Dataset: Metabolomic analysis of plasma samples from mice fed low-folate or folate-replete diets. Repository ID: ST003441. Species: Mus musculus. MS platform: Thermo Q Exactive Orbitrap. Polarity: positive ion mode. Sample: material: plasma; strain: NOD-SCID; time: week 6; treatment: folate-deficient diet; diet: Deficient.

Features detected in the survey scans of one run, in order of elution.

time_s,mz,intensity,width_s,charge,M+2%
485,619.784,3.8e5,13,-,-
485,972.697,3.4e5,7,-,-
485,206.045,2.9e5,12,-,-
486,676.128,1.0e6,11,-,-
486,826.432,5.2e5,15,-,-
486,277.089,2.9e5,7,-,-
486,198.124,2.9e5,12,-,-
487,646.731,1.0e6,7,-,-
487,708.324,1.0e6,21,-,-
487,708.229,8.8e5,22,-,-
487,782.673,6.8e5,34,-,-
487,782.620,6.3e5,34,-,-
487,674.898,3.8e5,17,-,-
487,262.128,2.3e5,7,-,-
487,929.238,1.9e5,9,-,-
488,646.820,5.9e5,11,-,-
488,385.129,5.1e5,11,-,-
488,676.401,4.1e5,24,-,-
488,781.462,1.8e5,13,-,-
490,708.181,8.5e5,8,-,-
490,874.696,6.2e5,12,-,-
490,826.044,5.4e5,13,-,-
490,707.086,5.1e5,7,-,-
490,646.906,4.0e5,17,-,-
490,645.427,3.8e5,14,-,-
490,742.037,3.2e5,8,-,-
490,344.134,3.1e5,12,-,-
491,826.100,9.9e5,9,-,-
491,826.267,7.0e5,18,-,-
491,212.087,6.0e5,18,-,-
491,135.107,3.4e5,17,-,-
491,783.043,3.2e5,9,-,-
491,871.825,3.1e5,11,-,-
491,115.095,2.2e5,19,-,-
491,135.060,1.9e5,11,-,-
492,676.220,1.3e6,6,-,-
492,197.090,1.1e6,12,-,-
492,708.278,9.7e5,14,-,-
492,148.097,9.1e5,15,-,-
492,112.076,5.4e5,11,-,-
